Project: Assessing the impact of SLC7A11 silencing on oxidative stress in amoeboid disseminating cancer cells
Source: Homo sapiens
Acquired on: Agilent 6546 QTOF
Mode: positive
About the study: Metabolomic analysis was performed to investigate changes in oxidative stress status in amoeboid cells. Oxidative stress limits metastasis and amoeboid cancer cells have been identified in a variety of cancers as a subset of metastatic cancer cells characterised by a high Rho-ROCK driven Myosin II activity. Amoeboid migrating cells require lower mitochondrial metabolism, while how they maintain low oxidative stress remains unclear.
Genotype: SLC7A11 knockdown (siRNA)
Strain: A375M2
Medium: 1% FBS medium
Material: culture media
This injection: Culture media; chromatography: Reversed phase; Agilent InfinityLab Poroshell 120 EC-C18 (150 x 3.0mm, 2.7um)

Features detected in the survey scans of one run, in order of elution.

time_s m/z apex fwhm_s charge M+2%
416 260.195 1.2e4 6 - -
416 471.075 1.2e4 4 - -
416 263.112 1.1e4 6 - -
416 193.106 9.4e3 9 - -
416 471.981 8.9e3 6 - -
416 112.086 8.4e3 7 - -
416 107.059 7.9e3 7 - -
416 135.054 6.7e3 8 - -
416 525.086 6.6e3 4 - -
416 220.026 6.2e3 6 - -
416 318.001 6.1e3 7 - -
416 253.128 6.0e3 8 - -
416 218.091 6.0e3 6 - -
417 107.048 4.0e4 5 - -
417 105.044 3.8e4 5 - -
417 118.064 3.5e4 5 - -
417 351.120 3.2e4 6 1 -
417 204.062 3.1e4 5 - -
417 103.053 2.8e4 5 - -
417 137.059 2.6e4 5 - -
417 395.989 2.4e4 6 1 -
417 482.214 1.8e4 5 1 -
417 117.056 1.3e4 6 - -
417 238.117 1.1e4 8 - -
417 284.123 1.0e4 7 - -
417 401.099 1.0e4 4 - -
417 108.080 9.0e3 5 - -
417 417.971 8.7e3 6 - -
417 493.962 7.4e3 6 - -
417 135.067 6.9e3 5 - -
417 466.237 6.9e3 6 - -
417 155.068 6.9e3 6 - -
417 335.142 6.2e3 5 - -
417 532.192 6.1e3 4 - -
418 208.066 3.4e4 6 - -
418 330.200 8.4e3 5 - -
418 226.043 8.4e3 6 - -
419 102.036 3.2e4 5 - -
419 323.129 2.3e4 9 - -
419 328.098 1.6e4 6 - -
419 427.179 1.4e4 6 1 -
419 133.104 1.1e4 22 - -
419 105.058 1.1e4 5 - -
419 477.104 9.5e3 12 - -
419 352.015 7.6e3 16 - -
419 437.223 6.5e3 6 - -
419 136.061 6.3e3 12 - -
419 317.113 6.2e3 10 - -
420 170.091 3.4e4 6 - -
420 152.081 2.6e4 6 - -
420 285.164 2.3e4 10 1 17
420 416.258 1.5e4 9 1 18
420 170.048 1.5e4 22 - -
420 449.161 1.4e4 6 - -
420 330.033 1.2e4 21 1 -
420 154.083 1.1e4 14 - -
420 499.085 1.1e4 18 - -
420 440.860 7.1e3 21 - -
420 266.078 6.6e3 7 - -
420 307.145 5.8e3 12 - -
421 508.013 2.2e4 6 1 -
421 241.153 2.1e4 16 - -
421 182.043 1.5e4 6 - -
421 174.122 1.4e4 6 - -
421 254.111 1.3e4 6 - -
421 476.131 1.1e4 11 - -
421 514.028 1.1e4 6 - -
421 249.053 8.6e3 6 - -
421 463.115 7.1e3 15 - -
421 273.137 6.5e3 7 - -
421 470.055 6.5e3 5 - -
421 440.858 6.1e3 11 - -
421 153.021 6.0e3 23 - -
421 561.116 5.6e3 6 - -
422 310.075 4.0e4 7 1 15
422 220.068 3.7e4 5 - -
422 441.163 3.6e4 5 1 -
422 326.130 3.5e4 6 1 -
422 486.031 3.5e4 6 1 -
422 143.080 3.3e4 6 - -
422 276.093 3.0e4 7 1 -
422 587.200 1.9e4 5 1 -
422 581.184 1.8e4 5 - -
422 304.148 1.8e4 5 - -
422 249.083 1.6e4 8 - -
422 355.141 1.4e4 5 - -
422 492.046 1.2e4 8 - -
422 210.103 1.2e4 9 - -
422 603.165 1.1e4 5 - -
422 463.144 9.8e3 5 - -
422 529.995 9.6e3 7 - -
422 609.182 9.4e3 5 - -
422 311.152 8.9e3 5 - -
422 152.031 8.7e3 6 - -
422 124.036 8.5e3 7 - -
422 266.112 8.4e3 8 - -
422 425.185 8.0e3 6 - -
422 136.038 7.6e3 5 - -
422 524.188 7.6e3 6 - -
422 277.089 7.2e3 6 - -
422 683.974 7.1e3 6 - -
422 705.957 6.6e3 6 - -
422 102.054 6.3e3 7 - -
422 151.047 6.3e3 6 - -
422 326.141 6.2e3 5 - -
423 316.134 1.2e4 14 - -
423 230.137 7.2e3 21 - -
424 577.124 3.4e4 6 1 17
424 367.992 1.8e4 20 - -
424 276.153 6.0e3 9 - -
424 599.105 5.9e3 6 - -
424 554.173 5.6e3 5 - -
425 111.054 1.3e4 7 - -
425 242.915 1.2e4 23 - -
425 263.112 8.6e3 6 - -
425 301.075 7.2e3 7 - -
425 112.086 6.9e3 5 - -
425 426.151 6.1e3 7 - -
425 502.984 6.0e3 8 - -
426 239.101 4.0e4 10 1 -
426 199.115 3.6e4 7 - -
426 237.132 2.4e4 6 1 -
426 481.003 1.3e4 14 - -
426 108.055 1.3e4 6 - -
426 434.843 9.9e3 15 - -
426 158.080 7.8e3 7 - -
426 139.049 7.7e3 8 - -
426 229.116 6.9e3 11 - -
426 325.086 6.7e3 5 - -
427 158.959 1.8e4 7 - -
427 401.164 1.7e4 6 - -
427 168.062 1.6e4 5 - -
427 412.085 1.4e4 9 - -
427 434.067 1.1e4 10 - -
427 471.021 9.1e3 7 - -
427 383.959 7.2e3 20 - -
427 456.825 5.8e3 19 - -
428 412.861 1.9e4 23 - -
428 423.145 1.7e4 7 - -
428 476.132 1.4e4 6 - -
428 176.064 1.2e4 14 - -
428 146.059 9.6e3 5 - -
428 146.080 7.5e3 6 - -
428 104.070 6.0e3 6 - -
429 454.150 3.2e4 5 1 -
429 601.152 2.8e4 6 1 16
429 288.201 6.0e3 4 - -
430 123.078 2.7e4 5 - -
430 317.120 2.1e4 6 1 -
430 216.053 2.0e4 23 - -
430 109.075 1.7e4 5 - -
430 623.133 1.6e4 7 1 -
430 251.148 1.2e4 5 - -
430 472.108 8.1e3 9 - -
430 200.075 8.1e3 22 - -
430 494.091 7.2e3 5 - -
430 449.162 6.3e3 5 - -
430 283.067 5.9e3 8 - -
431 403.227 2.5e4 7 1 -
431 124.086 2.3e4 6 - -
431 396.895 1.4e4 24 - -
431 109.004 1.2e4 8 - -
431 202.923 1.0e4 19 - -
431 405.119 9.3e3 6 - -
431 294.152 9.1e3 8 - -
431 311.152 8.3e3 9 - -
431 286.096 6.0e3 4 - -
432 220.933 4.0e4 33 - -
432 465.965 2.6e4 7 - -
432 370.126 2.5e4 12 1 -
432 421.096 2.4e4 5 1 -
432 149.047 1.9e4 6 - -
432 471.981 1.6e4 7 - -
432 296.019 1.6e4 7 - -
432 128.016 1.5e4 7 - -
432 487.947 1.4e4 8 - -
432 525.085 1.3e4 4 - -
432 493.964 1.1e4 7 - -
432 541.051 1.1e4 5 - -
432 439.111 1.0e4 12 - -
432 374.912 1.0e4 39 - -
432 354.148 9.8e3 7 - -
432 518.137 8.7e3 4 - -
432 159.042 8.7e3 8 - -
432 418.877 8.6e3 23 - -
432 547.069 8.1e3 4 - -
432 663.910 7.9e3 7 - -
432 732.051 7.7e3 6 - -
432 717.014 7.3e3 5 - -
432 569.049 7.2e3 4 - -
432 465.032 6.6e3 9 - -
432 246.128 6.3e3 10 - -
432 641.928 6.1e3 10 - -
432 685.892 6.1e3 9 - -
432 738.995 6.1e3 4 - -
432 545.245 6.0e3 11 - -
432 244.015 5.9e3 8 - -
432 552.191 5.7e3 4 - -
433 289.075 3.6e4 14 1 -
433 256.164 2.7e4 5 - -
